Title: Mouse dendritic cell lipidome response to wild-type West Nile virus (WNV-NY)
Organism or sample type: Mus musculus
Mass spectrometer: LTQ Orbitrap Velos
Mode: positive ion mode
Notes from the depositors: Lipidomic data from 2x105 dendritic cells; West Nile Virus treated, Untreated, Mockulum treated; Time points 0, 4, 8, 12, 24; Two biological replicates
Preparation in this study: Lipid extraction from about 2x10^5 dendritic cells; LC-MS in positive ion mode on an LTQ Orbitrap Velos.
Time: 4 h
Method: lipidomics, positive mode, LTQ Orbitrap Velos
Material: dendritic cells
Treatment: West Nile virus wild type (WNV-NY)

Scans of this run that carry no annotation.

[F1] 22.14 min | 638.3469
M/Z = 152.9360,194.7970,205.8140,393.0898,394.0936,498.1291,518.5939,525.1834,526.1882,581.2503,582.2513,589.7424,607.8455
Intensity = 309,303,260,910,1050,343,311,820,2575,1383,9999,349,274

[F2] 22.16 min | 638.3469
M/Z = 526.2394,581.3407,582.2725,583.2341,603.4786,618.1064,620.3722,621.3079,629.2554,630.3346
Intensity = 514,1120,9999,642,259,201,258,1191,525,229

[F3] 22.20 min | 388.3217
M/Z = 127.0858,163.0527,204.1667,262.2907,269.2551,276.2137,283.3302,286.1755,302.9660,304.1881,325.3571,328.0358,329.2394,332.2031,333.1103,343.2437,345.0638,346.2969,352.3330,370.1531,371.1700,372.2257
Intensity = 303,657,274,292,1332,432,292,329,848,502,810,417,320,845,309,3379,431,371,793,5722,9999,923

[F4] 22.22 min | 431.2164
M/Z = 94.9847,141.0650,161.0463,209.0388,210.9124,225.0038,225.8499,281.1147,291.0886,311.3025,318.8662,320.0449,320.8521,337.2144,340.9543,343.0124,371.1318,375.1624,386.3678,413.2448,414.3549,415.2869
Intensity = 322,570,810,681,437,9999,896,710,254,770,2741,347,4511,1864,255,1171,579,5595,543,2390,557,307

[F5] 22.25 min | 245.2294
M/Z = 71.0748,109.1216,119.0413,123.1519,133.0325,135.0605,139.1639,147.0867,149.1691,161.1861,163.1015,171.1775,175.1541,175.8814,177.2231,185.1922,189.1529,203.2268,213.1568,217.2404,227.2076,228.1660
Intensity = 544,1071,1556,1198,5312,2265,382,2663,4663,5649,5849,419,9999,330,704,388,7006,3313,519,3691,1186,472

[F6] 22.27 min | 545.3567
M/Z = 325.3940,328.2331,347.2911,363.3023,383.3464,399.8547,411.3084,437.2863,443.9042,454.3657,482.4280,485.3124,488.3716,489.3024,494.4469,500.5949,501.8931,503.2393,510.4386,513.2860,527.5342,528.3900
Intensity = 468,547,444,511,431,591,812,529,653,503,543,929,620,604,1713,1818,571,417,494,900,9999,2766

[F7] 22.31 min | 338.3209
M/Z = 167.1541,189.1996,212.1118,226.1117,240.2722,245.1875,254.2807,267.1317,268.3252,279.0843,279.9600,282.1633,283.8209,293.2154,294.2068,296.3614,302.7093,303.3535,306.0912,310.1900,320.2260,321.2449
Intensity = 702,512,755,820,1311,704,523,1019,682,668,899,671,1328,3012,1039,1011,1301,1328,813,577,6420,9999

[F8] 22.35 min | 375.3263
M/Z = 79.0998,92.9985,97.0077,107.0753,109.1097,111.0924,117.1093,125.0300,134.9830,142.0602,152.1090,153.0473,155.0205,170.0717,171.0319,172.0492,173.1369,188.0431,216.0377,217.1735,284.2782,319.0906
Intensity = 518,1432,643,2741,855,1662,640,3542,4980,1982,473,1396,1952,2077,889,6899,606,9999,1401,1405,564,6347

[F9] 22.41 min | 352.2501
M/Z = 150.1156,164.1302,165.1442,166.1766,192.2051,193.1284,194.0546,210.0785,212.2360,278.1425,289.1655,292.3398,306.2137,307.3006,310.3370,317.3887,334.2986,335.2921,336.0297,346.7073,350.3682
Intensity = 319,472,3420,577,349,2268,4646,1897,239,256,230,210,3874,276,288,745,2124,9999,483,251,875

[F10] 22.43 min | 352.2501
M/Z = 150.0342,164.1063,165.0411,166.0712,192.1860,193.0930,194.0175,210.0150,238.1797,253.2945,292.9180,306.2032,307.3328,317.2841,334.1767,335.2465,336.2111,350.3184
Intensity = 311,838,3147,876,221,2272,5297,2149,271,252,206,4018,461,467,2522,9999,240,1246

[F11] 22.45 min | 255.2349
M/Z = 107.0415,109.1489,125.1177,143.1128,149.1628,157.1299,161.1830,167.1590,171.2233,177.2066,181.2341,185.2031,195.1904,199.1198,205.1870,209.2638,213.1459,223.2039,225.2521,227.2581,237.1566,237.9937
Intensity = 350,493,253,668,386,255,278,399,494,624,575,701,1007,1498,2778,684,362,7743,281,619,9999,466

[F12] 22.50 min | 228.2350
M/Z = 105.1305,109.0549,117.9505,138.1806,149.1654,158.1331,168.1492,170.0924,175.2180,186.2156,192.0919,193.2112,210.2162,211.1381,211.9324
Intensity = 1033,893,1322,669,1351,970,1766,435,7568,2600,4260,6015,9999,6323,1111

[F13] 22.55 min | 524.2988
M/Z = 195.0409,227.2384,303.3548,394.3532,444.2939,461.5197,464.5073,465.7294,466.5695,469.2295,478.4561,479.4630,480.3452,487.0599,489.3504,492.5553,494.6801,505.2784,506.3430,507.3359,515.0512,516.0699
Intensity = 3386,1007,927,847,893,1047,1401,971,2387,7533,772,3800,1300,1272,1479,1312,863,1302,9999,6985,1279,1506

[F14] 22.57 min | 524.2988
M/Z = 184.0960,194.9807,211.8783,226.1547,364.9165,436.4700,437.3537,443.3870,450.3152,453.4357,465.0871,468.9832,479.4505,480.7070,488.5537,494.3850,505.4666,506.4139,507.3036,513.4437,515.6596,516.3507
Intensity = 723,2108,804,904,1246,1195,1161,947,668,1155,1104,6533,6533,903,691,1797,713,9164,9999,887,2113,724

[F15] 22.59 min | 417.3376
M/Z = 165.0725,211.2046,284.2898,298.2415,301.2138,305.0856,315.2703,317.3414,328.9600,335.2987,353.4361,357.2296,360.0033,361.0951,362.1163,370.9645,372.4168,381.3091,399.2924,400.2611,408.1200,412.2506
Intensity = 364,398,402,708,368,1520,801,602,823,502,573,2146,842,2013,340,1717,481,873,9999,2234,373,934

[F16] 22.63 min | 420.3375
M/Z = 171.1818,313.0677,402.4741,403.2799
Intensity = 3596,217,1643,9999

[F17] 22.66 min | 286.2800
M/Z = 104.0717,226.2552,244.2659,268.2662,286.2769
Intensity = 233,568,5707,1020,9999

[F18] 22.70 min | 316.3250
M/Z = 106.0948,175.1758,187.0881,228.1950,231.2599,256.2340,257.1594,258.2846,260.2863,270.1049,272.2023,274.2820,281.3351,284.1832,286.3513,288.1906,297.2484,298.3177,299.2812,300.3047,301.3311,316.3287
Intensity = 371,212,371,160,264,610,911,641,254,355,201,527,242,518,217,313,206,1701,1356,180,485,9999

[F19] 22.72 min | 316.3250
M/Z = 97.1104,135.0031,172.0938,187.0819,193.1186,210.1738,244.2171,252.1792,253.1364,255.2555,258.2276,259.0081,273.1482,274.3064,279.0936,280.2001,284.1133,288.0330,298.1550,299.1935,302.0732,307.1862
Intensity = 733,874,860,1268,1610,756,950,699,1850,649,975,2715,1204,2954,1334,710,885,799,9999,5394,1008,5007

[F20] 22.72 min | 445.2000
M/Z = 109.1144,109.1500,149.0478,163.1439,175.0159,215.1447,223.0533,224.1025,254.0656,271.2081,279.1167,333.0684,335.1806,341.0195,359.0324,388.8090,389.1300,397.9026,445.1936
Intensity = 178,173,258,177,251,561,529,243,172,790,1023,223,608,447,1348,188,893,182,9999

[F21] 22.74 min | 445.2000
M/Z = 213.1420,215.2173,227.2032,241.1371,271.1730,279.2158,287.1987,315.2245,333.0778,335.2005,340.8513,347.0725,353.2141,385.2702,389.1903,399.3535,400.4692,409.2800,410.2559,427.1212,429.0222,436.9178
Intensity = 247,598,304,523,1166,573,270,405,796,2389,749,267,322,528,3025,689,381,448,268,1604,9999,622

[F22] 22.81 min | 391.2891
M/Z = 113.1289,149.0658,167.0092,261.0793,279.1173,279.8621,373.3328
Intensity = 1116,2617,1616,594,9999,379,707

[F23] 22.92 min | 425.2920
M/Z = 155.1629,204.1694,227.1957,239.2973,263.3042,267.2944,269.1430,277.2198,279.1945,341.1330,348.3459,353.3081,365.3201,367.7606,379.2347,381.1227,388.3467,393.0874,397.2170,407.4064,408.3823,415.6662
Intensity = 526,618,442,1062,883,952,600,585,1071,1197,755,678,1526,578,841,494,459,484,1087,9999,8033,2452

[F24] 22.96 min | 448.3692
M/Z = 141.0201,171.0829,178.9938,290.2017,367.2112,403.3073,404.1895,430.1667,431.2788,432.1594,439.6754
Intensity = 485,9999,219,750,382,4231,318,1828,1680,778,1372

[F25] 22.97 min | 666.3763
M/Z = 271.2079,279.1169,335.1800,433.1582,453.1277,509.1896,565.2524,621.3157
Intensity = 656,686,1310,426,760,4296,1555,9999

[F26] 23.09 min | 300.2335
M/Z = 80.9629,123.1514,132.0192,141.1769,170.0898,187.1477,201.2030,215.0698,219.0298,225.9896,234.1157,237.2177,244.9717,254.1835,254.9979,268.2164,272.2841,273.0751,281.2300,282.3054,283.2435,291.1302
Intensity = 633,623,594,948,1229,1207,698,675,815,832,669,765,763,1867,659,5510,5010,1045,1210,9999,8309,2462

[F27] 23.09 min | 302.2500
M/Z = 132.0164,240.2344,241.2388,256.2181,263.0778,284.2151,302.2485
Intensity = 55,134,217,65,56,64,9999

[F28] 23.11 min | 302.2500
M/Z = 157.1222,173.1678,193.0075,217.1743,224.2274,234.1629,236.2559,240.2303,241.2235,242.1921,243.0684,244.2923,246.1847,256.2607,257.2300,258.2920,260.0998,266.2538,267.1833,274.0688,284.1627,285.2159
Intensity = 566,1396,2290,849,1522,721,566,3336,7861,1263,674,1754,2059,1179,1345,1210,1144,866,1786,1553,9767,9999

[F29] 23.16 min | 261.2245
M/Z = 119.0531,121.1328,135.0789,137.1056,145.0959,147.1165,149.1700,153.1898,159.1161,161.1562,163.1967,173.1037,175.1937,177.2296,187.1027,203.2079,233.2087,243.1974,244.0532
Intensity = 219,467,851,310,233,559,1473,327,406,780,1147,439,477,532,484,232,438,9999,229

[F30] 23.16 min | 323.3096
M/Z = 95.0290,123.1176,157.8141,163.1531
Intensity = 7386,9999,6340,8783
